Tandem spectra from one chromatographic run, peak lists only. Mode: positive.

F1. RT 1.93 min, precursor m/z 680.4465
strong (>30%): 540.3187 680.4424
medium (5-30%): 104.1096 184.0712 591.1789 620.3228 622.4130 650.2634
weak (<5%): 488.7748 511.3529 620.2607 620.3564 647.1968 663.4471

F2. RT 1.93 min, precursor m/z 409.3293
strong (>30%): 409.3310
medium (5-30%): 149.0229 151.0774 165.0904 177.0915 191.1055 251.1679 265.1785 279.0196 293.2056 307.2386 321.2399 391.3235 392.2340

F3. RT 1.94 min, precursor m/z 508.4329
strong (>30%): 100.1126 508.4364
medium (5-30%): 184.0722 229.0041 367.2678 367.2862 378.0966 379.0977 435.1555 437.3422 491.2312 491.2958
weak (<5%): 251.2060 435.1797

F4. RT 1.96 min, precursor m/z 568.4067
strong (>30%): 510.3549
medium (5-30%): 184.0728 492.3434 568.4074
weak (<5%): 104.1070

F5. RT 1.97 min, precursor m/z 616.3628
strong (>30%): 557.1619 616.3630
medium (5-30%): 89.0602 415.2560 416.2498 417.2586 451.2227 498.1592 534.3391 543.1388 614.2328

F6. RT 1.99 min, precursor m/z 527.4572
strong (>30%): 133.0862 327.2012 328.2051 510.4075
medium (5-30%): 89.0612 134.0899 177.1120 178.1156 510.1878
weak (<5%): 90.0639 221.1379 239.1497 283.1733 284.1786

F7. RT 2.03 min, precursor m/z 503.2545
strong (>30%): 313.1185 447.1920 503.2549
medium (5-30%): 227.0470 257.0566
weak (<5%): 83.0488 133.0652 156.0960 171.1184 175.0142 231.0755 283.1063 369.1915 443.2445

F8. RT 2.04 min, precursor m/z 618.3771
strong (>30%): 88.1135 531.2750
medium (5-30%): 88.0769 119.0861 133.0652 263.1277 397.2019 411.1815
weak (<5%): 235.1478 307.1197 616.3915

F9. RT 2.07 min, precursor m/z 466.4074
strong (>30%): 466.4064
medium (5-30%): 239.1482 403.3570 413.3392 431.3528 449.3605
weak (<5%): 133.0862 279.2327 385.3466 387.3181 389.3401 395.3321 421.3442 449.1518

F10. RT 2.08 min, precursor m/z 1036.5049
strong (>30%): 531.2742 548.3006 1036.5083
medium (5-30%): 397.2015
weak (<5%): 119.0858 133.0636 263.1255 307.1183 411.1803 489.2131 506.3622 547.2668

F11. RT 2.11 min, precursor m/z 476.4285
strong (>30%): 295.1952 296.1988 476.4292
medium (5-30%): 100.1124 355.2477 356.2191 459.2772
weak (<5%): 195.1238 355.2166 356.2530 416.2649 416.3137 420.2423 458.3698

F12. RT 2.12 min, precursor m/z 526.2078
strong (>30%): 509.1846
medium (5-30%): 184.0723 223.0503 453.1232 526.2106
weak (<5%): 185.0756 186.0770 271.2038 279.1137 321.0288 327.2021 335.1763 397.0583 509.4069

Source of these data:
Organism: Homo sapiens
Method: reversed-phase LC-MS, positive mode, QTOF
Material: plasma
Treatment: rest
Clinical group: healthy control
Dataset: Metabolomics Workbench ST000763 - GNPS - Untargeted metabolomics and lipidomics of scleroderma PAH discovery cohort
